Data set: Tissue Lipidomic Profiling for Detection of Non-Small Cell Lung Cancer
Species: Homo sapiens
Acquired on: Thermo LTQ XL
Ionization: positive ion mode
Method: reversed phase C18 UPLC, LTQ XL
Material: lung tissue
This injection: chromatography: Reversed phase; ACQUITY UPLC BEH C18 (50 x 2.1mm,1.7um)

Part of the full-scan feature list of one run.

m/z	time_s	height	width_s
560.5003	501	3.0e5	7
159.9690	501	2.3e5	51
781.5911	503	3.0e6	28
825.6462	503	1.3e6	26
705.5619	503	1.1e6	10
102.1249	503	1.0e6	28
708.5098	503	8.4e5	15
361.2732	503	4.8e5	28
186.1851	503	2.2e5	12
862.6275	505	2.9e6	21
136.0214	505	2.1e6	599
724.5798	505	1.6e6	26
720.6072	505	8.8e5	21
609.5233	505	8.6e5	38
625.6210	505	5.6e5	20
264.2675	505	5.1e5	23
327.0776	505	3.7e5	15
187.6339	505	2.7e5	21
190.0496	505	2.1e5	33
674.5102	506	2.7e6	28
705.5269	506	5.6e5	15
182.3808	506	3.4e5	8
114.0663	506	2.7e5	18
772.6115	508	2.8e6	12
770.5615	508	9.1e5	7
704.5189	508	7.6e5	13
184.0661	508	4.6e5	12
734.6745	510	2.8e6	30
835.6850	510	1.5e6	30
734.7916	510	1.2e6	28
772.5228	510	8.6e5	26
889.5739	511	1.9e6	16
183.7680	511	1.2e6	26
183.7634	511	8.4e5	28
1180.9041	511	8.3e5	35
783.6062	511	7.3e5	13
639.6383	511	7.2e5	21
907.6080	513	2.2e6	16
341.3044	513	6.2e5	46
735.4817	515	2.0e6	31
763.5437	515	1.4e6	13
704.5545	516	1.9e6	21
746.5309	516	1.4e6	18
186.8522	520	1.4e6	26
761.6767	520	1.3e6	10
692.5241	520	8.4e5	30
735.0982	520	7.7e5	16
186.9740	520	7.4e5	26
186.9805	520	6.3e5	28
183.6406	521	2.2e6	38
734.3426	521	1.2e6	18
183.8913	521	9.6e5	38
186.8474	521	9.3e5	28
159.0415	521	6.5e5	35
502.4967	521	3.5e5	23
734.7731	523	1.2e6	18
184.0647	523	9.3e5	44
730.5778	523	6.7e5	26
187.1024	523	3.4e5	18
734.7126	524	1.4e6	25
186.9765	524	5.8e5	28
186.9699	524	4.4e5	30
192.7915	524	3.5e5	11
121.0284	524	3.3e5	11
185.0571	526	6.7e5	25
192.7953	526	3.7e5	25
762.5441	528	1.3e6	11
754.5664	528	1.0e6	21
339.2884	529	2.2e6	33
760.6952	533	2.4e6	30
760.7151	533	1.7e6	26
704.5766	533	7.0e5	45
730.5387	534	2.3e6	18
190.1442	534	1.9e6	33
546.5234	534	1.3e6	18
861.7052	534	9.9e5	30
190.3949	534	9.0e5	33
190.2718	534	7.7e5	16
760.0095	534	6.1e5	15
190.2674	534	5.7e5	31
612.1783	536	2.6e5	17
706.5707	538	2.6e6	16
730.5683	538	4.2e5	48
761.1600	538	4.0e5	12
196.2447	538	3.8e5	21
202.6480	539	1.1e6	21
591.5345	539	8.9e5	43
202.8988	539	5.6e5	23
196.2491	539	5.4e5	21
179.0635	539	4.2e5	26
196.3644	539	3.0e5	10
999.2873	541	1.4e6	18
998.2868	541	1.3e6	15
832.5818	541	1.2e6	23
867.5940	541	5.0e5	23
608.5246	544	1.1e6	73
761.4937	544	1.1e6	12
792.5838	544	1.1e6	7
703.5438	544	8.5e5	36
930.6039	544	6.9e5	23
539.5410	544	4.3e5	56
199.6163	544	2.8e5	12
193.4795	544	2.4e5	30
863.5641	546	5.1e5	38
189.9795	546	3.4e5	38
193.3532	546	3.4e5	40
655.5663	549	1.7e6	23
102.1243	549	8.1e5	12
706.5368	549	4.7e5	33
757.5909	549	3.4e5	17
189.9754	549	2.7e5	36
932.6227	551	2.0e6	18
915.5978	551	5.6e5	31
193.3575	551	5.3e5	31
193.4858	551	2.7e5	26
193.4755	551	2.1e5	15
818.6042	552	2.9e6	20
728.5483	552	2.5e6	50
744.0839	552	5.3e5	20
872.6447	552	4.4e5	10
825.5606	552	3.8e5	30
638.6554	554	9.1e5	17
756.5888	554	8.5e5	33
890.5850	554	6.7e5	13
624.6410	554	5.2e5	25
864.6325	554	4.3e5	25
798.5338	554	3.5e5	12
124.0869	554	2.7e5	40
132.1018	557	3.2e5	28
665.4565	557	2.9e5	33
887.7193	559	6.8e5	35
196.7712	559	3.2e5	31
864.5742	561	4.9e5	40
820.5802	561	4.1e5	27
786.6956	562	2.9e6	35
196.6481	562	1.3e6	38
196.8989	562	6.6e5	40
786.8240	562	4.9e5	28
190.0497	562	2.3e5	15
692.5218	564	2.4e6	28
787.4819	564	8.6e5	28
734.4612	564	4.8e5	26
196.7759	564	4.8e5	13
787.3532	564	3.3e5	28
881.5881	564	3.0e5	25
310.3098	564	2.9e5	12
368.4240	564	2.2e5	28
280.2631	564	2.0e5	31
786.7169	566	1.5e6	33
688.5243	567	8.5e5	33
824.5538	567	8.3e5	22
722.5494	567	3.4e5	25
728.6028	569	1.0e6	28
194.3746	569	2.1e5	12
204.1412	571	2.7e5	22
764.5581	572	2.6e6	30
118.0651	572	3.1e5	18
199.1802	572	2.6e5	18
796.5755	574	2.1e6	26
729.6081	574	5.7e5	28
102.1205	574	2.2e5	23
707.5769	574	2.1e5	15
684.5554	576	1.4e6	25
341.3047	576	2.7e5	30
758.6017	577	1.2e6	10
661.5589	577	7.9e5	20
888.6454	577	5.2e5	33
768.4584	577	5.1e5	23
799.6000	577	4.6e5	23
593.5972	577	2.9e5	50
192.1365	579	3.7e5	30
855.6559	579	3.3e5	18
192.3874	579	1.9e5	20
102.1244	581	1.0e6	48
869.6710	581	8.4e5	25
596.5236	581	4.1e5	22
659.4054	581	2.2e5	10
734.5129	582	9.5e5	10
824.6443	582	9.3e5	25
685.5590	582	7.7e5	20
746.6243	584	2.2e6	10
820.5842	584	4.3e5	33
577.4983	584	3.8e5	12
274.2735	584	2.0e5	12
889.6488	586	3.1e5	17
877.6625	586	2.3e5	26
711.5745	586	2.2e5	13
603.5129	587	4.6e5	7
396.8007	587	2.8e5	18
132.1017	587	2.6e5	26
622.5396	587	2.3e5	18
710.5697	587	2.2e5	18
845.6722	589	4.5e5	18
745.4858	589	3.1e5	12
179.6417	589	3.0e5	22
747.5632	591	2.2e6	33
812.5467	591	1.4e6	25
718.6389	591	1.3e6	28
718.6573	591	4.4e5	22
102.1338	591	2.9e5	33
